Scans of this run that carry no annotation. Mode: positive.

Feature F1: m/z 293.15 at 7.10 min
187.0955 : 0.05
215.1215 : 0.05
226.9834 : 0.05
230.0913 : 0.04
231.1301 : 0.04
232.0970 : 0.06
233.1275 : 0.05
234.1862 : 0.04
246.1202 : 0.04
247.0571 : 0.18
248.1025 : 0.11
249.1225 : 0.17
257.2016 : 0.06
263.1019 : 0.04
265.0174 : 0.15
274.2071 : 0.17
275.0154 : 1.00
276.1562 : 0.17

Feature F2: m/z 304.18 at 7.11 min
96.8827 : 0.29
141.9056 : 0.11
170.9906 : 0.30
202.1171 : 0.08
216.2206 : 0.07
230.0024 : 0.07
243.2309 : 0.09
244.0922 : 0.15
245.0444 : 0.31
258.0386 : 0.15
259.1144 : 0.10
260.0628 : 0.31
268.0661 : 0.16
269.0037 : 0.08
276.0335 : 0.08
286.0725 : 1.00
287.1142 : 0.52
288.9149 : 0.07

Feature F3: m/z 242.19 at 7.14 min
182.1829 : 0.03
200.2132 : 0.10
207.1361 : 0.08
224.1711 : 1.00
225.1176 : 0.06

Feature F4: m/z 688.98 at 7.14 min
315.3428 : 0.10
396.2444 : 0.10
518.7339 : 0.13
557.1843 : 0.12
606.1987 : 0.09
610.1987 : 0.16
626.3866 : 0.09
627.0297 : 0.17
642.8895 : 0.15
644.3353 : 0.09
645.1447 : 0.15
652.0220 : 0.19
652.9707 : 0.19
656.8878 : 0.11
666.0082 : 0.09
670.1124 : 0.95
671.0494 : 1.00
679.5129 : 0.17

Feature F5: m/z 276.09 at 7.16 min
176.0336 : 0.05
205.1481 : 0.05
214.9559 : 0.07
216.2052 : 0.10
218.0425 : 0.08
230.1715 : 0.18
232.0890 : 0.13
240.2378 : 0.11
241.0104 : 0.04
244.0667 : 0.06
245.1436 : 0.05
246.2589 : 0.06
247.2723 : 0.06
248.0714 : 0.12
257.1558 : 0.09
258.0448 : 1.00
259.0117 : 0.12
260.9327 : 0.11

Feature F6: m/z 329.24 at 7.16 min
229.1508 : 0.03
230.1832 : 0.04
283.0341 : 0.30
284.0795 : 1.00
286.0281 : 0.03
292.8985 : 0.05
301.0652 : 0.06
302.2023 : 0.03
311.0590 : 0.41
312.0591 : 0.14
319.7925 : 0.03

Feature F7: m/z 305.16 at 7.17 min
180.1048 : 0.06
190.9558 : 0.08
206.2164 : 0.31
207.2029 : 0.08
242.2189 : 0.07
243.0433 : 0.07
244.0860 : 0.06
246.0284 : 0.09
258.1293 : 0.06
259.1191 : 0.15
260.1454 : 0.18
261.0990 : 0.21
262.1880 : 0.12
269.0934 : 0.12
277.0998 : 0.11
286.2007 : 0.28
287.0431 : 1.00
288.1037 : 0.48

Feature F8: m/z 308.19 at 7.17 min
178.0849 : 0.08
221.1817 : 0.07
228.0265 : 0.06
230.2263 : 0.04
244.1953 : 0.05
245.2718 : 0.04
246.1148 : 0.06
248.0671 : 0.06
250.2856 : 0.07
262.1187 : 0.15
263.2151 : 0.05
264.1668 : 0.10
265.1698 : 0.06
273.2473 : 0.04
280.3221 : 0.05
290.1567 : 1.00
291.1713 : 0.36
299.0280 : 0.08

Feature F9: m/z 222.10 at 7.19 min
87.9593 : 0.08
97.9967 : 0.14
116.0121 : 0.35
129.9634 : 0.45
144.0352 : 0.15
148.0563 : 0.26
204.0602 : 1.00
222.1002 : 0.28

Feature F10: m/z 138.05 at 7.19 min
57.9495 : 0.06
69.0496 : 0.07
80.9473 : 0.09
82.9916 : 0.10
91.8669 : 0.05
96.0218 : 0.74
109.0425 : 0.04
110.1035 : 0.29
111.0510 : 0.67
120.0829 : 1.00
136.1667 : 0.04

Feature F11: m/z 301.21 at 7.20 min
240.1688 : 0.05
255.0530 : 0.13
256.1191 : 0.05
257.1375 : 0.13
258.0963 : 0.09
264.8494 : 0.04
269.1151 : 0.04
273.0864 : 0.05
283.1308 : 0.81
284.1198 : 1.00

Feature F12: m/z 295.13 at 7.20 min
119.9112 : 0.15
166.0068 : 1.00
194.0344 : 0.04
207.1399 : 0.05
232.0139 : 0.03
233.1789 : 0.05
234.1193 : 0.08
235.2059 : 0.06
237.2269 : 0.04
249.1198 : 0.09
250.1781 : 0.07
251.1703 : 0.16
259.0039 : 0.07
263.0994 : 0.06
267.2110 : 0.05
276.1940 : 0.20
277.0868 : 0.82
278.0450 : 0.15

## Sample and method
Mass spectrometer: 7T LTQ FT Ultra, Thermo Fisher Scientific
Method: reverse phase LC, positive ESI, FT-ICR
Run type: pooled QC
Study: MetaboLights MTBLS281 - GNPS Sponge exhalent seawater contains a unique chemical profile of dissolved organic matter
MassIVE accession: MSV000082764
